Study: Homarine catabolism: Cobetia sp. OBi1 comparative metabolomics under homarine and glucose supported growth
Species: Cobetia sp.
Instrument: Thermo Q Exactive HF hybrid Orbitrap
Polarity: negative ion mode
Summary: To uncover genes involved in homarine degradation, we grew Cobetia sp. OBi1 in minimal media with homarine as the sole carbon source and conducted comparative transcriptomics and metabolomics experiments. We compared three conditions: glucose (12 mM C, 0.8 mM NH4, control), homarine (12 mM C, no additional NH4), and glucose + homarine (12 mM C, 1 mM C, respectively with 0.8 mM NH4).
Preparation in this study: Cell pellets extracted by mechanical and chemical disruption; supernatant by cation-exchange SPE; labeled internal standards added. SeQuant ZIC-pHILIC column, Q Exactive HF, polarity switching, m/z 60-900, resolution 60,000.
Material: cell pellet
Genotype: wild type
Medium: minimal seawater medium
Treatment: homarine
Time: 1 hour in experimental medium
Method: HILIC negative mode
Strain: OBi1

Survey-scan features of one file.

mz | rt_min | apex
99.044 | 5.20 | 2.6e4
80.916 | 5.20 | 2.6e4
159.011 | 5.22 | 3.2e4
239.945 | 5.22 | 2.9e4
123.067 | 5.23 | 4.4e4
131.035 | 5.25 | 1.4e5
130.040 | 5.25 | 1.4e5
146.035 | 5.25 | 3.6e4
95.983 | 5.27 | 9.7e4
97.999 | 5.27 | 5.2e4
198.954 | 5.27 | 3.3e4
61.998 | 5.28 | 1.2e5
61.027 | 5.28 | 4.0e4
133.051 | 5.33 | 1.5e5
162.078 | 5.33 | 5.9e4
184.062 | 5.33 | 3.9e4
84.044 | 5.33 | 3.3e4
133.059 | 5.33 | 3.2e4
139.051 | 5.33 | 2.6e4
183.067 | 5.34 | 3.3e4
212.018 | 5.36 | 4.6e4
94.962 | 5.37 | 4.4e4
160.949 | 5.37 | 2.8e4
161.064 | 5.39 | 1.0e5
89.023 | 5.40 | 2.5e5
115.939 | 5.40 | 3.2e4
139.975 | 5.40 | 2.7e4
130.050 | 5.42 | 9.9e4
326.188 | 5.42 | 2.7e4
84.027 | 5.45 | 2.8e4
143.071 | 5.46 | 3.0e4
91.039 | 5.48 | 2.2e5
116.928 | 5.48 | 1.9e5
88.039 | 5.48 | 1.2e5
144.975 | 5.51 | 8.1e4
176.032 | 5.51 | 5.8e4
61.027 | 5.51 | 4.2e4
133.051 | 5.52 | 2.6e5
130.040 | 5.52 | 2.6e5
105.045 | 5.52 | 2.5e5
121.051 | 5.52 | 2.3e5
68.013 | 5.52 | 2.2e5
163.062 | 5.52 | 2.1e5
131.036 | 5.52 | 2.0e5
110.035 | 5.52 | 2.0e5
118.040 | 5.52 | 1.9e5
157.051 | 5.52 | 1.9e5
148.051 | 5.52 | 1.8e5
186.078 | 5.52 | 1.8e5
147.067 | 5.52 | 1.7e5
150.066 | 5.52 | 1.7e5
122.035 | 5.52 | 1.5e5
171.067 | 5.52 | 1.5e5
90.009 | 5.52 | 1.4e5
96.056 | 5.52 | 1.2e5
177.078 | 5.52 | 1.2e5
159.067 | 5.52 | 1.1e5
93.008 | 5.52 | 1.1e5
175.062 | 5.52 | 1.1e5
138.066 | 5.52 | 1.1e5
172.062 | 5.52 | 1.1e5
144.056 | 5.52 | 1.0e5
162.067 | 5.52 | 9.4e4
121.040 | 5.52 | 8.7e4
134.071 | 5.52 | 8.6e4
116.024 | 5.52 | 8.5e4
189.078 | 5.52 | 8.1e4
173.083 | 5.52 | 8.0e4
162.078 | 5.52 | 7.6e4
89.013 | 5.52 | 7.6e4
190.073 | 5.52 | 6.7e4
198.078 | 5.52 | 6.0e4
135.055 | 5.52 | 6.0e4
200.094 | 5.52 | 5.8e4
185.082 | 5.52 | 5.3e4
119.061 | 5.52 | 5.2e4
201.078 | 5.52 | 5.1e4
158.046 | 5.52 | 5.0e4
165.078 | 5.52 | 4.9e4
216.089 | 5.52 | 4.7e4
164.083 | 5.52 | 4.7e4
182.045 | 5.52 | 4.2e4
184.063 | 5.52 | 3.7e4
146.035 | 5.52 | 3.6e4
138.030 | 5.52 | 3.5e4
248.112 | 5.52 | 3.2e4
94.029 | 5.54 | 1.4e5
99.044 | 5.54 | 3.0e4
269.091 | 5.55 | 1.1e5
215.083 | 5.55 | 4.8e4
201.103 | 5.57 | 2.1e5
61.036 | 5.57 | 5.3e4
98.955 | 5.57 | 3.4e4
125.899 | 5.58 | 4.5e4
609.184 | 5.58 | 4.0e4
248.582 | 5.58 | 3.3e4
313.081 | 5.58 | 2.8e4
66.034 | 5.58 | 2.8e4
212.016 | 5.58 | 2.7e4
558.637 | 5.58 | 2.7e4
247.109 | 5.60 | 2.2e5
219.114 | 5.60 | 5.3e4
746.232 | 5.60 | 5.0e4
340.167 | 5.60 | 3.5e4
180.030 | 5.61 | 1.6e5
440.187 | 5.61 | 8.1e4
116.034 | 5.61 | 3.9e4
108.044 | 5.61 | 3.7e4
127.050 | 5.61 | 3.1e4
172.007 | 5.61 | 2.9e4
185.108 | 5.63 | 2.5e5
188.038 | 5.63 | 9.7e4
325.087 | 5.63 | 8.0e4
270.125 | 5.63 | 7.3e4
111.063 | 5.63 | 5.7e4
199.044 | 5.63 | 5.4e4
199.051 | 5.63 | 4.4e4
558.659 | 5.63 | 3.4e4
232.028 | 5.64 | 4.8e4
474.287 | 5.64 | 2.8e4
232.117 | 5.66 | 4.1e4
322.156 | 5.67 | 1.7e5
138.044 | 5.67 | 9.7e4
403.064 | 5.67 | 7.1e4
463.031 | 5.67 | 3.3e4
91.039 | 5.69 | 2.6e5
169.098 | 5.69 | 1.5e5
93.053 | 5.69 | 8.2e4
125.899 | 5.69 | 6.1e4
203.119 | 5.69 | 4.5e4
227.441 | 5.69 | 3.9e4
123.008 | 5.69 | 2.7e4
335.089 | 5.70 | 1.1e5
366.146 | 5.70 | 7.3e4
273.089 | 5.70 | 3.1e4
310.902 | 5.70 | 2.7e4
152.035 | 5.72 | 5.9e4
145.051 | 5.73 | 2.5e5
68.013 | 5.73 | 2.5e5
81.045 | 5.73 | 2.0e5
82.029 | 5.73 | 2.0e5
120.056 | 5.73 | 2.0e5
110.035 | 5.73 | 2.0e5
105.045 | 5.73 | 1.8e5
130.040 | 5.73 | 1.6e5
133.051 | 5.73 | 1.6e5
154.050 | 5.73 | 1.5e5
121.051 | 5.73 | 1.5e5
163.062 | 5.73 | 1.5e5
97.040 | 5.73 | 1.5e5
95.024 | 5.73 | 1.4e5
147.067 | 5.73 | 1.4e5
134.035 | 5.73 | 1.4e5
148.051 | 5.73 | 1.4e5
150.067 | 5.73 | 1.3e5
131.035 | 5.73 | 1.3e5
118.040 | 5.73 | 1.2e5
107.024 | 5.73 | 1.1e5
157.051 | 5.73 | 1.1e5
138.066 | 5.73 | 1.0e5
159.067 | 5.73 | 9.7e4
171.067 | 5.73 | 9.6e4
90.009 | 5.73 | 9.2e4
65.997 | 5.73 | 9.1e4
96.056 | 5.73 | 9.1e4
108.019 | 5.73 | 9.0e4
93.008 | 5.73 | 8.4e4
149.046 | 5.73 | 6.6e4
89.013 | 5.73 | 5.3e4
84.019 | 5.73 | 5.2e4
104.024 | 5.73 | 5.1e4
98.035 | 5.73 | 4.5e4
116.024 | 5.73 | 4.4e4
187.062 | 5.73 | 4.3e4
185.082 | 5.73 | 4.1e4
110.043 | 5.73 | 3.9e4
85.040 | 5.73 | 3.6e4
161.082 | 5.73 | 3.4e4
90.034 | 5.73 | 3.1e4
152.046 | 5.73 | 3.1e4
138.030 | 5.73 | 3.0e4
173.046 | 5.73 | 2.7e4
165.077 | 5.73 | 2.6e4
108.056 | 5.75 | 8.7e4
144.056 | 5.75 | 6.8e4
177.078 | 5.75 | 6.7e4
135.067 | 5.75 | 6.5e4
172.062 | 5.75 | 4.9e4
84.027 | 5.75 | 4.0e4
135.055 | 5.75 | 3.9e4
127.050 | 5.75 | 3.7e4
294.180 | 5.75 | 2.9e4
227.438 | 5.76 | 4.0e4
119.024 | 5.76 | 4.0e4
94.963 | 5.78 | 4.3e4
212.018 | 5.78 | 3.8e4
136.011 | 5.78 | 3.3e4
61.017 | 5.78 | 3.3e4
213.186 | 5.78 | 2.7e4
239.140 | 5.79 | 7.8e4
